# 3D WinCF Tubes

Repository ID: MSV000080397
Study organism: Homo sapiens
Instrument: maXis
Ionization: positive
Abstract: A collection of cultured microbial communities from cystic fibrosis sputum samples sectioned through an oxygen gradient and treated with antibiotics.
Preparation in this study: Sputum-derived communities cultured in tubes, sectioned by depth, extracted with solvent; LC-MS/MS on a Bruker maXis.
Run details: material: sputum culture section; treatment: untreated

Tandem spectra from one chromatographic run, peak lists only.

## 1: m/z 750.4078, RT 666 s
Dominant (>60%) | 253.0669 709.3804
Major (25-60%) | 710.3805 711.3790 181.0442 271.0788 209.0782
Minor (5-25%) | 712.3777 235.0593 748.4771 181.0830 308.2940 479.3825 217.0696 713.4048 226.9456 163.0700 201.9756

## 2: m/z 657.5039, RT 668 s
Dominant (>60%) | 655.4924
Major (25-60%) | 657.5050
Minor (5-25%) | 655.5724 535.3959 349.1568 589.4831 264.2662 287.0241 319.2181 496.1271 358.3316 402.2657 617.4218 654.5212 341.2968 589.4462 168.0735 519.2689

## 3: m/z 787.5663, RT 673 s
Dominant (>60%) | 785.5834 184.0717 133.0803 333.2077 293.1965
Major (25-60%) | 525.2838 448.3778 257.1920 262.9946 253.0706 310.1825 505.3440 617.5010 181.0487 589.5643 260.0371 307.2904 339.3354

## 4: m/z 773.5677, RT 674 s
Dominant (>60%) | 184.0701
Major (25-60%) | 773.5704 771.5594 185.0713
Minor (5-25%) | 771.5403 109.0648 103.9180 655.5266 165.1101 153.1062 325.2043 770.5714 220.1371 226.9448 293.2134 227.0899 291.2628 648.4543

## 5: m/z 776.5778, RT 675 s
Dominant (>60%) | 184.0700
Major (25-60%) | 773.5915 774.5988
Minor (5-25%) | 313.2711 773.5705 642.4943 98.9925 657.5034 773.5583 774.5501 772.5488 508.3919 662.4927 321.2020 157.0996 449.8988 277.2017 120.0843

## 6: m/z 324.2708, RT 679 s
Dominant (>60%) | 324.2732
Minor (5-25%) | 112.0168 99.0080 118.0608 158.9594 239.0975 263.1343 116.0262 240.1333 322.3521 256.2725 152.9593 214.0983 121.0495 149.1042 161.0919 256.1643 280.1761

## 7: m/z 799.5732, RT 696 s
Dominant (>60%) | 799.5721
Minor (5-25%) | 613.4838 797.5773 195.0978 293.2123 590.4982 213.9499 468.3835 184.0701 630.5081 210.0886 534.4739 660.5315 661.6201 97.0620 544.3445 602.0703 620.7330

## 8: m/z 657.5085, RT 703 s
Dominant (>60%) | 657.5063
Minor (5-25%) | 177.1177 221.1422 299.2984 339.2916 190.0115 265.2735 110.0975 233.0218 347.2483 397.3114 337.2639 655.5126 655.6140 255.2268 567.3649 286.9952 467.4164

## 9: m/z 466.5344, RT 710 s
Dominant (>60%) | 466.5378
Minor (5-25%) | 282.2756 88.0653 137.0530 242.2753 410.2839 287.1769 308.3231 331.2588 463.4287 429.2042 123.0830 407.8234 408.4258
Trace (<5%) | 459.3637 462.9783

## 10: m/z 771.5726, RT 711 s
Dominant (>60%) | 184.0698
Minor (5-25%) | 771.5751 769.5638 337.1892 767.5958 185.0706 123.1139 768.6757 769.6514 173.1448 262.2747 448.2648 453.3578 216.9168 387.0865 491.5823 151.1352 293.1731

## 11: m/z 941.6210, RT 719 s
Dominant (>60%) | 941.6175
Minor (5-25%) | 939.6885 314.2713 467.3876 190.9550 802.5062 140.1355 635.3596 715.4924 622.7900 938.7368 803.5652 922.2618 531.2389 591.4889 702.5303 513.6781 861.6030

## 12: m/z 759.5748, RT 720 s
Dominant (>60%) | 759.5746
Major (25-60%) | 757.5571 341.0177
Minor (5-25%) | 357.0660 647.4600 429.0954 289.8036 300.0689 341.0635 225.0464 167.0642 299.1811 157.1201 281.0570 282.0558 755.5454 257.1356 209.0757

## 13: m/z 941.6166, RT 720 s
Dominant (>60%) | 941.6174
Major (25-60%) | 340.2940
Minor (5-25%) | 939.6476 809.6096 939.7087 145.0492 340.3444 596.5325 314.2757 339.2885 857.3839 753.5197 313.2769 580.5463 811.5529 660.3477 226.9501 611.9438

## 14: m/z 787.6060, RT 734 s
Dominant (>60%) | 787.6083
Major (25-60%) | 785.5813
Minor (5-25%) | 784.5795 783.5664 615.4935 531.3605 81.0651 530.3370 725.5515 501.3304 124.0867 745.5742 301.0098 193.1121 221.1332 515.2791 510.1658 604.7319

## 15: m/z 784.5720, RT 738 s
Dominant (>60%) | 184.0719 782.5361 532.3688 467.3732 781.5259 623.5068 97.0987 593.6494 465.3510 141.0849 576.5560 230.1496 452.3851 782.5718 659.5292 349.1901 520.3382 469.3868

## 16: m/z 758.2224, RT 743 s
Dominant (>60%) | 429.0854 299.0594 758.2222
Major (25-60%) | 503.1092 355.0675 359.0317 281.0486 239.0951 504.1071 431.0814 505.0998
Minor (5-25%) | 300.0594 222.0839 755.6561 301.0615 240.0919 357.0699 149.0437

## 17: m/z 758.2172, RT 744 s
Dominant (>60%) | 299.0560
Major (25-60%) | 758.2167 429.0826 503.1081 355.0737
Minor (5-25%) | 167.0511 221.0868 415.0306 430.0748 281.0420 300.0583 301.0576 455.3274 755.5468 239.0902 505.1093 431.0806 755.6861

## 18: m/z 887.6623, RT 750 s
Dominant (>60%) | 887.6607
Minor (5-25%) | 308.0811 307.0797 226.9517 294.0021 482.3595 672.1091 414.9820 444.1057 206.8944 279.0916 362.9318 433.2682 591.5291 765.5849 118.0783 207.1061 283.0255

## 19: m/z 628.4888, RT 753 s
Dominant (>60%) | 560.4980
Major (25-60%) | 561.5065
Minor (5-25%) | 562.5009 218.9134 167.1056 558.5035 190.0156 564.5944 169.1212 234.0803 256.0004 233.0413 575.5056 313.2680 561.5707 626.5822 176.0598 250.1030

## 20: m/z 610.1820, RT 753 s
Dominant (>60%) | 355.0710
Major (25-60%) | 285.0070 300.0633 239.0925 299.0613 281.0483
Minor (5-25%) | 176.0585 241.0931 356.0670 357.0631 400.9834 151.0491 402.9869 148.0323 221.0869 147.0133 219.0821 164.0004

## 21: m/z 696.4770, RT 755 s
Dominant (>60%) | 560.5013
Major (25-60%) | 561.5043
Minor (5-25%) | 694.6280 372.8543 246.9542 653.7723 543.1052 389.2520 619.1671 371.9030 90.9676 445.0714 393.1996 435.2915 445.7720 268.3018 562.5124 230.9800

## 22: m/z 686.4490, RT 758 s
Dominant (>60%) | 560.5037
Major (25-60%) | 561.5082
Minor (5-25%) | 562.4899 282.2770 549.5018 646.6092 162.9967 643.4236 262.2683 197.1418 101.0669 337.9622 530.4757 564.4955 133.0777 158.0139 562.5057 500.3665

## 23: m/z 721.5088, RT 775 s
Dominant (>60%) | 685.4321
Minor (5-25%) | 666.4845 661.5325 82.0220 678.7879 117.0865 515.8794 542.4852 652.5150 158.9595 663.3550 323.2443 295.1343 233.0277 336.7090 357.1564 489.5012 348.9801

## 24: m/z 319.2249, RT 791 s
Dominant (>60%) | 319.2260
Major (25-60%) | 237.1560
Minor (5-25%) | 213.1528 236.1467 238.1530 261.1616 279.2107 107.0735 262.1587 212.1470 108.0725 260.1666 124.1031 119.0851 232.2128 209.0685 174.1336 209.1260

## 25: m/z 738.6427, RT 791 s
Dominant (>60%) | 164.0352
Major (25-60%) | 597.5984 120.9844 184.1072 738.6461 575.6121 695.5980
Minor (5-25%) | 576.6152 598.5986 577.6135 226.9896 478.8393 626.6279 219.9578 597.6661 151.1734 163.9225 263.2845

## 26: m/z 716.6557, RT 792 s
Dominant (>60%) | 575.6096
Major (25-60%) | 576.6156 184.1046
Minor (5-25%) | 226.9916 577.6221 123.1345 95.0978 109.1163 216.9565 572.6021 239.2784 319.3125 578.6210 533.5572 581.0367 337.3362 88.0575 266.2362
